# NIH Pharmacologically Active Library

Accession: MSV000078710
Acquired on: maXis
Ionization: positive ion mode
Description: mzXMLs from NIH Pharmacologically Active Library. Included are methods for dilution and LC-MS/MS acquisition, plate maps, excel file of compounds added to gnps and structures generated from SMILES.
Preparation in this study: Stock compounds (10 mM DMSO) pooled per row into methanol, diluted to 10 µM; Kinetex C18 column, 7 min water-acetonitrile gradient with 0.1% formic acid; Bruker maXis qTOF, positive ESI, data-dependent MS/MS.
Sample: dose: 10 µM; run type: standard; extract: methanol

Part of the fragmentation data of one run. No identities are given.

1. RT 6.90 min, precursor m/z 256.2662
strong (>30%): 256.266 170.101
medium (5-30%): 238.132 214.117 211.140 185.113 158.157 144.143 141.983 58.926

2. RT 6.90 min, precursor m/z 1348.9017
strong (>30%): 686.434 685.434
medium (5-30%): 687.440

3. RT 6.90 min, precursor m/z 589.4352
strong (>30%): 587.526 438.855 393.197 381.801 376.395 308.835 256.267 244.184 167.992 144.982

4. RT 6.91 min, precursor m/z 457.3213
strong (>30%): 438.242 374.948 374.166 360.314 331.735 260.865 224.121 162.923 133.027 118.074

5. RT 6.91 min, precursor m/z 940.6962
strong (>30%): 687.444 686.439 685.435
medium (5-30%): 686.507 598.153 327.817 314.810 276.229 274.917 243.118

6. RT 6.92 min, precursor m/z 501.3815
strong (>30%): 501.377
medium (5-30%): 305.147
weak (<5%): 415.180 303.216 220.844 194.057 175.148 165.128 149.060 137.063

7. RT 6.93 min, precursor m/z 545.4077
strong (>30%): 545.405
medium (5-30%): 518.962 413.940 405.323 400.848 335.144 288.273 163.058 129.991 111.080

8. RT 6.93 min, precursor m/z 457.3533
strong (>30%): 457.350
medium (5-30%): 455.338 415.261 331.217 281.918 269.193 202.156 200.118 137.968 96.113

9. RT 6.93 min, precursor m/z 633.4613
strong (>30%): 633.459
medium (5-30%): 631.342 568.421 478.867 303.011 302.163 301.223 184.878 162.904 135.082

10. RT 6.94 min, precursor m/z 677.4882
strong (>30%): 677.479 663.445 608.383 607.390 552.326 551.331 496.283 495.265 439.201 383.132

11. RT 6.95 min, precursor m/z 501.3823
strong (>30%): 490.923 483.354 394.292 322.141 263.127 233.155 195.096 149.094 148.073 109.101

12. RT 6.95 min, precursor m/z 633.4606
strong (>30%): 633.454
medium (5-30%): 353.165 348.698 309.724 294.234 292.359 232.830 221.152 209.120 186.092

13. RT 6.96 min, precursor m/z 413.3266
strong (>30%): 413.326
medium (5-30%): 410.344 371.235 287.034 249.315 197.105 147.116 121.101 117.068 107.083

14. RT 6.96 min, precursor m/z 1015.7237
strong (>30%): 687.439 686.428 685.437 355.277
medium (5-30%): 743.299 619.972 476.196 413.288 292.060 194.105

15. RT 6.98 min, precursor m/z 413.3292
strong (>30%): 413.323
medium (5-30%): 337.246 304.819 269.021 251.005 247.072 213.758 174.947 161.129 148.997

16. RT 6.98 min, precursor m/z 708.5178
strong (>30%): 607.391 552.324 551.326 496.268 495.265 439.201 340.316
medium (5-30%): 663.438 497.268 440.206

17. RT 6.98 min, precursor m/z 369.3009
strong (>30%): 365.143 326.208 305.013 291.825 281.187 246.185 192.190 156.034 130.962 117.066

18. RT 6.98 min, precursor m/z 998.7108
strong (>30%): 685.448 336.250
medium (5-30%): 686.428 664.420 663.448 607.413 338.264 337.109 332.334 332.325

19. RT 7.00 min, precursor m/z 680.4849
strong (>30%): 607.392 551.328 495.265 439.202
medium (5-30%): 608.384 552.332 496.273 440.208 383.142 327.073

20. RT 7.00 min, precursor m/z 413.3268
strong (>30%): 413.322 153.060
medium (5-30%): 251.021 244.209 210.125 195.121 159.011 158.980 109.098 92.925

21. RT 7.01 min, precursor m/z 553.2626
strong (>30%): 553.255
medium (5-30%): 551.370 525.252 503.299 419.189 392.862 379.091 289.894 285.108 99.037

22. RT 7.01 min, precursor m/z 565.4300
strong (>30%): 563.376 563.312 562.377 555.169 435.979 297.819 283.126 157.105 142.983 121.860

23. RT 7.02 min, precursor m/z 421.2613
strong (>30%): 421.258 309.132 154.059 153.054
medium (5-30%): 353.176 352.680 279.088 197.973 171.063 109.105

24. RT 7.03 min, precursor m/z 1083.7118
strong (>30%): 421.255
medium (5-30%): 685.433 425.284 423.255 422.258
weak (<5%): 703.450 687.445 686.443 426.290 309.132

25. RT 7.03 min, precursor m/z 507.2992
strong (>30%): 505.427 505.342 504.323 395.153 335.277 200.101 197.079 179.070 171.071 151.075

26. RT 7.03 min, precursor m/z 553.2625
strong (>30%): 553.255 551.353 477.257 453.926 353.180 243.069 242.917 227.057 186.125 150.097

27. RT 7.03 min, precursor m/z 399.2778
strong (>30%): 153.055
medium (5-30%): 303.108 286.138 242.855 228.159 171.058 154.058 129.074 123.125 121.101

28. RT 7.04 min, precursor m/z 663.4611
strong (>30%): 551.327 495.266 439.204 383.142 327.078
medium (5-30%): 552.334 496.268 440.207 384.146 251.046

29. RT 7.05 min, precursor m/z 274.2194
strong (>30%): 274.220 259.191 258.185
medium (5-30%): 261.889 254.189 245.182 230.156 176.915 170.099 104.032

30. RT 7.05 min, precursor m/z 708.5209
strong (>30%): 607.393 552.330 551.332 495.265 439.204 383.138
medium (5-30%): 663.464 608.387 496.268 384.150

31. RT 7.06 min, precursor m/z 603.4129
strong (>30%): 603.410
medium (5-30%): 281.205 222.201 221.211 207.185 168.175 160.045 156.193 146.068 106.073

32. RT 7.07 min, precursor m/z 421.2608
strong (>30%): 171.064 153.055 135.043 125.060
medium (5-30%): 421.263 362.241 361.237 309.130 249.112 181.119

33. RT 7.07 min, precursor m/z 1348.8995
strong (>30%): 686.440 685.435
medium (5-30%): 687.440
weak (<5%): 688.446

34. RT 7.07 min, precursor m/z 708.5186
strong (>30%): 551.326 495.266 439.201
medium (5-30%): 607.395 552.328 497.277 496.267 477.261 440.200 383.140

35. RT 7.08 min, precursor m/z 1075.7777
strong (>30%): 414.330 413.323
medium (5-30%): 686.433 685.435 607.383 421.266 414.434 413.273 171.067 153.055

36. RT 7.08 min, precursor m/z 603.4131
strong (>30%): 603.409 422.152 254.191 189.094 183.109
medium (5-30%): 254.876 209.195 208.168 127.074 95.004

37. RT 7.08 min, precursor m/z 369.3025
strong (>30%): 354.209 285.802 251.958 245.951 223.006 190.132 182.093 160.105 149.131 123.923

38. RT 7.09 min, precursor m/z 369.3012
strong (>30%): 369.297 335.071
medium (5-30%): 361.396 310.183 286.172 283.149 202.153 199.117 195.101 145.097

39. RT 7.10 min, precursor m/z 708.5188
strong (>30%): 663.457 608.383 607.394 552.334 551.326 496.268 495.263 440.215 439.204 383.141

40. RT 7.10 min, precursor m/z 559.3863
strong (>30%): 559.387
medium (5-30%): 337.019 335.217 327.079 264.922 250.179 229.128 219.179 162.093 106.945

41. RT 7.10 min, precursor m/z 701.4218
strong (>30%): 701.413 698.488 683.460 658.437 488.061 445.266 285.822 213.087 166.060 142.120

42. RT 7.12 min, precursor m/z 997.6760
strong (>30%): 686.437 685.435
medium (5-30%): 687.437 336.223 335.217

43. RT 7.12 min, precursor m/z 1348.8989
strong (>30%): 686.437 685.435
medium (5-30%): 687.436

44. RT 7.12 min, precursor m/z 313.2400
strong (>30%): 127.039 99.045
medium (5-30%): 250.166 226.158 183.099 128.043 108.096 101.885 100.047 45.020

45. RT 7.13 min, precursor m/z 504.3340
strong (>30%): 502.385 470.190 444.302 392.200 338.705 252.125 190.121 163.117 152.106 151.075

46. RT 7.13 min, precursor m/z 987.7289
strong (>30%): 686.438 685.435 325.270
medium (5-30%): 687.445 630.731 572.703 495.262 326.274 326.164 282.276

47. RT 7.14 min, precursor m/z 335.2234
strong (>30%): 168.031
medium (5-30%): 333.226 278.161 224.127 169.028 162.088 124.044 122.024 106.064 91.975

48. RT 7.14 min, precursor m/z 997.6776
strong (>30%): 686.437 685.433 335.219
medium (5-30%): 687.437 336.220
weak (<5%): 688.434

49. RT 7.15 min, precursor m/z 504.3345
strong (>30%): 504.329 444.313 392.202 332.180 331.165 330.177 316.918 252.103 247.104 93.068

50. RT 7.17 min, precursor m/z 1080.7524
strong (>30%): 686.435 685.431 421.252 418.291 416.274
medium (5-30%): 422.261 420.293 419.295 415.334 304.157

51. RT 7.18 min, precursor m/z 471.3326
strong (>30%): 471.329
medium (5-30%): 369.159 271.828 240.155 232.114 227.135 173.144 168.147 149.126 111.034

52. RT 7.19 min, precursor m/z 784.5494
strong (>30%): 685.434 123.098 122.097
medium (5-30%): 765.450 686.417 609.393 607.398 551.330 496.280 124.086

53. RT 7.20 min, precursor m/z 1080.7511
strong (>30%): 687.494 687.445 687.400 686.444 685.426 419.282 418.284 416.284 244.860
medium (5-30%): 259.168

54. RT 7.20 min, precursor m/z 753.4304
strong (>30%): 749.508 712.378 711.387 710.385 709.378 693.343 687.444 686.435 685.433
medium (5-30%): 695.351

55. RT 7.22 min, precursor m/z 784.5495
strong (>30%): 685.423 439.205 122.097
medium (5-30%): 748.507 609.407 607.382 551.314 124.090 123.095 106.908

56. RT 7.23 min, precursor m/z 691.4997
strong (>30%): 691.492 689.414 688.447 687.448
medium (5-30%): 688.318 687.911 439.200 383.148 227.126 98.934

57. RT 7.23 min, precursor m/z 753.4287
strong (>30%): 749.499 712.377 711.384 710.382 709.373 685.432
medium (5-30%): 751.495 750.509 687.415 686.438

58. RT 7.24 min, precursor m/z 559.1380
strong (>30%): 559.142 517.390 498.408 429.223 412.786 397.198 379.998 297.964 192.991 104.042

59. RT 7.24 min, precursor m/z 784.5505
strong (>30%): 124.088 123.095 122.097
medium (5-30%): 685.437 607.396 521.445 332.848 125.078 120.080 78.998

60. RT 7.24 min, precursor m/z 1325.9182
strong (>30%): 664.449 663.451 608.395 607.392 552.329 551.323 495.263 439.206
medium (5-30%): 665.462 496.269

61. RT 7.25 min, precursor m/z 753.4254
strong (>30%): 711.370 709.376 686.434 685.437
medium (5-30%): 712.368 710.385 695.348 693.345 687.447 516.037

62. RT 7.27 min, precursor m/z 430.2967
strong (>30%): 430.293 427.349 427.326 318.168
medium (5-30%): 427.291 391.227 321.173 273.099 174.119 173.131

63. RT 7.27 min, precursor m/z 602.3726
strong (>30%): 602.365 542.347 274.141 228.139
medium (5-30%): 543.359 292.154 246.147 230.137 219.141 201.127

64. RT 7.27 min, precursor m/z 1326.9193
strong (>30%): 664.457 663.451 608.399 607.390 552.330 551.329 496.265 495.263
medium (5-30%): 439.220 383.144

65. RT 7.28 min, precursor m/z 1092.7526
strong (>30%): 431.294 430.292
medium (5-30%): 686.440 685.434 435.271 432.295 431.343 318.163
weak (<5%): 687.447 292.159

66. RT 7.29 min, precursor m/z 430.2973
strong (>30%): 427.339 403.666 381.315 318.167 214.988 139.076 79.980
medium (5-30%): 272.773 223.133 184.883

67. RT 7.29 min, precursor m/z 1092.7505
strong (>30%): 685.433 431.297 430.291
medium (5-30%): 686.437 435.270 431.347 318.165
weak (<5%): 432.298 427.321

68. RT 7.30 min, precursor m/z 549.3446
strong (>30%): 490.310 489.322 437.207 378.227 377.195 326.104 276.150 241.142 234.147 223.094

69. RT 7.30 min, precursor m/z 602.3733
strong (>30%): 543.344 542.341 491.254 483.335 292.157 274.144 228.140 200.134 200.106 145.063

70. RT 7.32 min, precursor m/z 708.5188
strong (>30%): 607.389 551.324 496.267 495.264 439.202 383.141
medium (5-30%): 663.461 608.388 552.340 440.207

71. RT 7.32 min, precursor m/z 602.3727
strong (>30%): 602.365 543.355 542.341 483.331 430.225 293.172 145.064
medium (5-30%): 275.218 150.129 137.112

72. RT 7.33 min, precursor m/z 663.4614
strong (>30%): 551.328 496.269 495.266 440.205 439.204 383.142
medium (5-30%): 607.391 552.330 384.143 327.076

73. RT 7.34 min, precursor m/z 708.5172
strong (>30%): 551.326 496.264 495.265 439.204 383.141
medium (5-30%): 608.392 607.387 552.340 497.277 440.205

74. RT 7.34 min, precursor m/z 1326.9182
strong (>30%): 664.458 663.451 608.399 607.391 552.334 551.327 496.267 495.267
medium (5-30%): 665.460 439.200

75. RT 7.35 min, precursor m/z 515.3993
strong (>30%): 495.370 449.252 362.210 335.180 285.186 221.078 211.058 117.089 103.072 95.088

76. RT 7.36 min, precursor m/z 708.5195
strong (>30%): 705.456 663.451 607.386 552.332 551.324 496.267 495.265 439.201 383.143
medium (5-30%): 440.199

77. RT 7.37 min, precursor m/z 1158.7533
strong (>30%): 686.436 685.435 497.296 496.294
medium (5-30%): 687.443 685.000 498.298
weak (<5%): 664.458 475.319 418.264

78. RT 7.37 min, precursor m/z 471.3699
strong (>30%): 471.366 363.196 362.184 306.127 250.059
medium (5-30%): 305.928 252.068 223.228 196.120 140.965

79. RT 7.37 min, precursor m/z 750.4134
strong (>30%): 711.375 710.377 709.383 685.435
medium (5-30%): 712.378 695.348 686.442 489.191 441.291 331.148

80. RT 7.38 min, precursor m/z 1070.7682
strong (>30%): 686.438 685.433
medium (5-30%): 687.441 362.305 250.176 221.174 178.121
weak (<5%): 405.333 251.174 164.107

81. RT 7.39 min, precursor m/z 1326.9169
strong (>30%): 664.453 663.450 608.388 607.388 551.327 496.270 495.264
medium (5-30%): 609.387 552.334 497.272

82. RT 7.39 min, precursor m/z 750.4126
strong (>30%): 711.379 711.370 710.384 709.376 685.435
medium (5-30%): 712.373 694.346 693.350 686.416 243.146

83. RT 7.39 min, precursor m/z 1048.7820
strong (>30%): 495.265 383.312
medium (5-30%): 685.430 663.456 607.394 552.342 551.333 496.261 385.319 384.315

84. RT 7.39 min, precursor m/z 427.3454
strong (>30%): 424.240 387.269 383.253 381.245 367.898 278.068 159.861 152.106 121.101 63.004

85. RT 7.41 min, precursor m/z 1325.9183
strong (>30%): 664.454 663.452 608.399 607.391 552.333 551.330 495.267
medium (5-30%): 497.278 496.273 439.201

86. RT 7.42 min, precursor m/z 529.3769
strong (>30%): 529.373
medium (5-30%): 426.753 292.928 228.027 200.014 188.140 185.000 178.028 142.981 129.991

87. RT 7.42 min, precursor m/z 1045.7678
strong (>30%): 686.438 685.441 384.319 383.312 383.222
medium (5-30%): 687.455 495.265 385.292 384.218 254.854

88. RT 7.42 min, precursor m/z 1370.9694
strong (>30%): 708.509 664.457 663.454 607.392 551.329 495.266
medium (5-30%): 709.513 608.401 552.338 552.331

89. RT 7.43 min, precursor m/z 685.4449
strong (>30%): 685.436
weak (<5%): 441.205 440.208

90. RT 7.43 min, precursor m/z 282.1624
strong (>30%): 226.095 224.106 183.068 146.077 135.088 132.067 120.054 107.051 105.070 93.069

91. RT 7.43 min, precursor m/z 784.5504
strong (>30%): 122.096
medium (5-30%): 685.432 607.385 551.330 439.202 383.141 124.087 123.092 107.076 106.063

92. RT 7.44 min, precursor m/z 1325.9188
strong (>30%): 664.457 663.453 608.392 607.392 551.328 495.266
medium (5-30%): 665.453 552.333 496.271 439.204

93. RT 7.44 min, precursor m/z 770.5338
strong (>30%): 686.429 685.430 109.078 108.081
medium (5-30%): 687.437 686.444 438.270 302.869 300.094 104.111

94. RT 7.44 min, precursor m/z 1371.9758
strong (>30%): 708.510 664.459 663.451 608.394 607.389 552.333 551.328
medium (5-30%): 665.468 496.265 495.268

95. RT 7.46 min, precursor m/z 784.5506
strong (>30%): 122.096
medium (5-30%): 686.416 607.388 551.319 495.275 452.269 439.202 124.087 123.094 107.073

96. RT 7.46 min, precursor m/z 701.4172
strong (>30%): 701.417 699.476 699.422 583.370 466.383 408.258 365.280 284.809 277.130 220.099

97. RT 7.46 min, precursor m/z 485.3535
strong (>30%): 485.349
medium (5-30%): 470.912 443.680 371.265 348.215 235.193 184.883 167.106 163.139 132.990

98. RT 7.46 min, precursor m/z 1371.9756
strong (>30%): 664.456 663.448 607.391 551.323 495.265
medium (5-30%): 709.524 708.504 608.390 552.334 496.265

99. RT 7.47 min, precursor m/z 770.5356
strong (>30%): 685.431 108.080
medium (5-30%): 565.468 552.036 439.198 340.297 264.116 242.848 109.080 106.077

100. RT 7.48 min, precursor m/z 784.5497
strong (>30%): 122.097
medium (5-30%): 686.444 685.439 685.426 551.325 495.264 439.220 123.095 122.119 107.073

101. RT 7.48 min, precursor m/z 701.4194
strong (>30%): 699.474
medium (5-30%): 698.953 694.640 692.674 682.902 462.690 439.205 363.768 197.130 189.014

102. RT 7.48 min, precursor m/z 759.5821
strong (>30%): 685.441 648.445 647.444 552.336 535.311 495.261 316.139 265.956 191.072 94.067

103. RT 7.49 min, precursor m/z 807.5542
strong (>30%): 700.517 674.415 666.313 664.318 576.856 150.080 148.110 147.092 146.058 135.105

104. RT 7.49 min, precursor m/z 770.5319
strong (>30%): 685.425 109.075 108.081
medium (5-30%): 728.385 726.381 709.337 686.438 495.273 465.121 227.198

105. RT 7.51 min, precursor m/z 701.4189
strong (>30%): 699.477
medium (5-30%): 699.400 679.299 625.903 472.715 375.770 351.233 339.285 149.024 137.063

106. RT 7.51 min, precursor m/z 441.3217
strong (>30%): 441.321 354.183 353.673 353.178 352.683 345.154 271.106
medium (5-30%): 325.149 278.068 139.116

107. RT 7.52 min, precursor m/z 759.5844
strong (>30%): 648.440 647.443 536.326 535.334 495.253 439.204 424.201 405.183 308.119 94.064

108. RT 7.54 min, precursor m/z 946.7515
strong (>30%): 685.435 664.451 663.452 608.406 496.281 495.265 285.193
medium (5-30%): 607.391 551.339 439.206

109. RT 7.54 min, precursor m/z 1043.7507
strong (>30%): 686.438 685.432 385.232
medium (5-30%): 692.426 691.927 687.437 534.263 519.255 383.314 383.276

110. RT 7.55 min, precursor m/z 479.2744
strong (>30%): 308.111 253.052 252.050 251.048
medium (5-30%): 287.027 264.093 264.035 211.139 173.130 95.047

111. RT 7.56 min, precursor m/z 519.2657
strong (>30%): 519.258 479.264
medium (5-30%): 517.383 480.335 480.266 479.398 401.232 290.168 251.150 133.038

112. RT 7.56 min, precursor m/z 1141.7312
strong (>30%): 686.434 685.433 480.271 479.269
medium (5-30%): 664.457 663.453 607.388 551.331 496.266 482.277

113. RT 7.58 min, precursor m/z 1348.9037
strong (>30%): 686.438 685.436
medium (5-30%): 687.441

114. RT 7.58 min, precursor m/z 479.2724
strong (>30%): 446.236 308.123 308.101 252.051 251.090 251.051 251.029 224.062 148.121 129.071

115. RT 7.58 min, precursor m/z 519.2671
strong (>30%): 519.260
medium (5-30%): 516.394 503.308 482.344 480.259 479.257 270.818 268.135 251.039 147.111

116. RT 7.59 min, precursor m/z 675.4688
strong (>30%): 675.465 607.389 551.327 495.262 439.203 383.138 327.077
medium (5-30%): 663.444 602.444 121.069

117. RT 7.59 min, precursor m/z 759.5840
strong (>30%): 757.485 686.454 663.444 647.448 535.318 495.262 439.194 234.159 95.069 94.067

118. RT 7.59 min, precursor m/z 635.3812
strong (>30%): 635.387 633.416 632.441 632.421 523.253 519.284 403.207 251.087 233.085 177.091
